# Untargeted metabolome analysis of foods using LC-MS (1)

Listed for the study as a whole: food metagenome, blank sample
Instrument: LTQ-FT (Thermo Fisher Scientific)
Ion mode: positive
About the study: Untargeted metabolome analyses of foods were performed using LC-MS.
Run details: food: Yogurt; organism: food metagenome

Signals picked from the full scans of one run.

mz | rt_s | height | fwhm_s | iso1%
679.763 | 2752 | 1.1e5 | 16 | -
1076.688 | 2752 | 1.1e5 | 20 | -
1051.056 | 2752 | 9.0e4 | 23 | -
1164.965 | 2752 | 8.3e4 | 13 | 83
1158.121 | 2752 | 8.0e4 | 25 | -
849.165 | 2752 | 7.9e4 | 17 | -
921.617 | 2752 | 7.4e4 | 46 | -
1144.631 | 2752 | 6.4e4 | 10 | -
401.764 | 2753 | 1.5e5 | 11 | -
873.100 | 2753 | 1.1e5 | 11 | 102
1094.256 | 2753 | 1.1e5 | 20 | -
1383.599 | 2753 | 8.8e4 | 25 | -
1397.163 | 2753 | 8.7e4 | 13 | -
802.522 | 2753 | 8.0e4 | 11 | -
1039.919 | 2753 | 7.2e4 | 15 | -
1196.608 | 2753 | 6.8e4 | 20 | -
998.403 | 2755 | 1.9e5 | 13 | -
873.350 | 2755 | 1.5e5 | 11 | -
1396.757 | 2755 | 1.0e5 | 11 | -
679.964 | 2755 | 9.0e4 | 22 | -
1071.823 | 2755 | 7.6e4 | 19 | -
1199.326 | 2755 | 6.8e4 | 10 | -
1022.672 | 2756 | 1.7e5 | 19 | -
1432.243 | 2756 | 1.1e5 | 15 | -
469.759 | 2756 | 9.4e4 | 12 | -
1432.583 | 2756 | 9.3e4 | 15 | -
1285.861 | 2756 | 8.6e4 | 15 | 101
955.053 | 2756 | 8.1e4 | 17 | -
1207.971 | 2756 | 7.7e4 | 27 | 145
1053.835 | 2756 | 7.4e4 | 27 | -
1053.980 | 2756 | 7.4e4 | 28 | -
1025.244 | 2756 | 6.1e4 | 17 | -
1002.532 | 2756 | 6.0e4 | 25 | -
1286.264 | 2758 | 1.9e5 | 20 | -
1074.549 | 2758 | 1.6e5 | 18 | -
919.620 | 2758 | 1.6e5 | 19 | -
1144.680 | 2758 | 1.5e5 | 13 | 68
917.658 | 2758 | 1.5e5 | 25 | -
1193.787 | 2758 | 1.2e5 | 17 | -
1247.037 | 2758 | 1.1e5 | 17 | -
850.957 | 2758 | 9.2e4 | 18 | -
1074.682 | 2758 | 8.5e4 | 17 | -
899.990 | 2758 | 6.4e4 | 20 | -
1071.991 | 2758 | 6.4e4 | 16 | 110
1022.960 | 2760 | 3.2e5 | 12 | -
850.706 | 2760 | 2.6e5 | 22 | -
1286.464 | 2760 | 1.7e5 | 18 | -
1193.123 | 2760 | 1.6e5 | 13 | -
1375.995 | 2760 | 1.5e5 | 15 | -
1001.264 | 2760 | 1.1e5 | 8 | -
1286.666 | 2760 | 1.0e5 | 22 | -
804.291 | 2760 | 1.0e5 | 14 | -
1247.162 | 2760 | 9.9e4 | 21 | -
1022.531 | 2760 | 9.0e4 | 20 | -
895.218 | 2760 | 8.2e4 | 19 | -
917.908 | 2760 | 8.0e4 | 22 | -
1004.243 | 2760 | 8.0e4 | 16 | -
1228.204 | 2760 | 7.9e4 | 10 | -
1296.331 | 2760 | 7.9e4 | 14 | 121
1227.924 | 2760 | 7.4e4 | 10 | -
939.489 | 2760 | 6.7e4 | 30 | -
918.616 | 2760 | 6.5e4 | 15 | -
1004.387 | 2760 | 6.4e4 | 17 | -
1022.679 | 2761 | 2.2e5 | 9 | -
1101.089 | 2761 | 2.1e5 | 27 | -
1000.807 | 2761 | 2.1e5 | 14 | -
918.759 | 2761 | 2.1e5 | 19 | 62
1023.250 | 2761 | 2.1e5 | 17 | -
1000.899 | 2761 | 1.8e5 | 20 | -
1023.393 | 2761 | 1.7e5 | 12 | -
1223.098 | 2761 | 1.6e5 | 26 | -
1193.459 | 2761 | 1.5e5 | 17 | -
1192.957 | 2761 | 1.3e5 | 22 | 116
1286.065 | 2761 | 1.3e5 | 22 | -
1101.390 | 2761 | 1.2e5 | 25 | -
1222.987 | 2761 | 1.2e5 | 24 | -
1084.609 | 2761 | 9.6e4 | 12 | -
895.343 | 2761 | 9.3e4 | 16 | -
1001.345 | 2761 | 9.2e4 | 22 | -
1160.975 | 2761 | 8.6e4 | 14 | -
1004.530 | 2761 | 7.6e4 | 12 | -
1054.121 | 2761 | 7.3e4 | 12 | -
859.945 | 2761 | 6.4e4 | 8 | -
1070.937 | 2761 | 6.1e4 | 17 | -
919.475 | 2763 | 2.7e5 | 19 | -
1022.821 | 2763 | 2.4e5 | 19 | -
1386.706 | 2763 | 1.9e5 | 11 | -
1223.209 | 2763 | 1.8e5 | 34 | -
1386.507 | 2763 | 1.7e5 | 14 | 45
1375.738 | 2763 | 1.6e5 | 25 | 122
1223.546 | 2763 | 1.5e5 | 22 | -
1223.433 | 2763 | 1.4e5 | 25 | -
1073.054 | 2763 | 1.2e5 | 20 | -
1071.553 | 2763 | 1.1e5 | 17 | -
1101.490 | 2763 | 1.0e5 | 25 | -
906.829 | 2763 | 9.0e4 | 14 | -
542.807 | 2763 | 8.8e4 | 14 | 74
906.163 | 2763 | 8.3e4 | 9 | -
1072.159 | 2763 | 7.7e4 | 19 | 99
895.469 | 2763 | 7.5e4 | 20 | -
